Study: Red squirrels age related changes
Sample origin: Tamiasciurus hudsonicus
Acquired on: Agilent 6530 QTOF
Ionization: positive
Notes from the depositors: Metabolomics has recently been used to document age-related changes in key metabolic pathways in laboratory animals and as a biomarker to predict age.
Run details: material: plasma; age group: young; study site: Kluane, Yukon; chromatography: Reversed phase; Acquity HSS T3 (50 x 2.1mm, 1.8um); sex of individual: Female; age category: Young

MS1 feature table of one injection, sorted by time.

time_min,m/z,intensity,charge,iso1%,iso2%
17.87,357.205,8.1e3,1,26,-
17.87,335.222,3.5e3,1,33,-
17.88,230.248,1.2e4,1,17,-
17.88,403.261,3.1e3,-,-,-
17.89,410.290,3.2e3,1,34,-
17.92,235.169,4.6e3,-,-,-
17.93,171.138,8.1e3,1,13,-
17.93,223.133,7.9e3,-,-,-
17.93,275.164,7.1e3,1,22,-
17.93,153.128,5.6e3,1,15,11
17.93,401.195,5.0e3,-,-,-
17.93,266.085,5.0e3,-,-,-
17.93,256.078,4.5e3,-,-,-
17.93,530.296,4.2e3,1,43,-
17.96,269.176,1.3e4,1,19,-
17.97,251.165,1.0e4,1,15,-
17.97,373.201,3.1e3,-,-,-
17.98,333.209,3.3e3,-,-,-
17.99,351.219,3.7e3,-,-,-
18.00,834.061,4.8e3,2,82,-
18.01,659.657,8.8e3,1,44,-
18.01,818.574,4.0e3,-,-,-
18.01,827.066,3.4e3,2,88,-
18.01,838.054,3.1e3,2,78,-
18.02,529.315,1.9e4,1,34,10
18.02,828.064,1.0e4,-,-,-
18.02,660.258,9.6e3,1,13,-
18.02,659.661,6.7e3,-,-,-
18.02,663.254,6.1e3,1,18,-
18.02,453.301,5.8e3,1,27,-
18.02,663.452,5.6e3,1,26,-
18.03,828.314,2.0e4,2,124,-
18.03,660.058,1.3e4,-,-,-
18.03,659.858,1.2e4,1,25,-
18.03,435.290,8.4e3,1,34,-
18.03,660.458,6.9e3,-,-,-
18.03,810.832,5.3e3,2,60,-
18.03,810.583,4.9e3,2,85,-
18.03,663.652,4.2e3,-,-,-
18.03,947.158,3.8e3,2,81,-
18.03,663.052,5.8e3,-,-,-
18.03,551.285,5.4e3,-,-,-
18.03,409.258,5.2e3,-,-,-
18.03,662.852,4.2e3,1,67,-
18.03,947.411,3.7e3,2,78,-
18.03,493.280,3.4e3,-,-,-
18.04,479.335,4.5e3,-,-,-
18.04,833.811,3.6e3,2,135,-
18.05,368.280,6.1e3,1,31,-
18.05,519.329,5.2e3,1,42,-
18.06,356.279,7.9e3,1,25,-
18.08,761.317,7.4e3,2,46,-
18.09,761.067,7.0e3,2,74,-
18.09,760.818,4.2e3,-,-,-
18.10,280.188,3.8e3,-,-,-
18.12,351.216,1.2e4,1,22,-
18.13,311.220,4.8e3,-,-,-
18.13,261.184,4.6e3,-,-,-
18.13,566.355,1.0e4,1,36,9
18.13,344.280,8.3e3,-,-,-
18.14,267.159,7.3e3,-,-,-
18.14,241.180,3.9e3,-,-,-
18.14,227.165,3.7e3,-,-,-
18.17,269.212,1.7e4,1,19,-
18.19,796.262,3.6e3,-,-,-
18.20,954.724,1.2e4,1,21,-
18.20,954.525,8.3e3,1,49,-
18.20,251.166,7.4e3,-,-,-
18.21,954.925,1.3e4,-,-,-
18.21,955.322,7.0e3,-,-,-
18.21,795.771,6.9e3,3,74,-
18.21,795.606,4.1e3,3,161,-
18.21,954.329,3.6e3,-,-,-
18.22,955.123,1.1e4,-,-,-
18.23,353.231,8.1e3,1,21,-
18.25,297.187,1.1e4,1,21,-
18.25,355.191,8.7e3,1,27,-
18.26,747.061,9.3e3,2,48,-
18.26,225.148,5.3e3,1,16,-
18.27,746.811,9.6e3,2,67,-
18.27,995.079,8.1e3,3,162,-
18.27,746.562,6.1e3,1,74,-
18.27,110.009,4.6e3,-,-,-
18.27,747.557,4.1e3,-,-,-
18.28,359.221,3.2e3,1,26,-
18.28,343.225,7.5e3,1,29,-
18.28,410.291,6.9e3,1,26,-
18.30,357.205,9.9e3,1,22,-
18.30,341.120,6.2e3,1,24,-
18.30,363.101,5.6e3,1,27,-
18.30,155.142,3.8e3,-,-,-
18.32,267.162,5.2e3,-,-,-
18.32,317.212,4.4e3,-,-,-
18.33,235.134,1.8e4,1,15,-
18.33,149.060,5.8e3,-,-,-
18.33,239.163,1.6e4,1,14,-
18.33,111.117,4.2e3,-,-,-
18.34,199.170,4.2e3,-,-,-
18.35,237.183,6.1e3,-,-,-
18.36,277.182,5.0e3,1,20,-
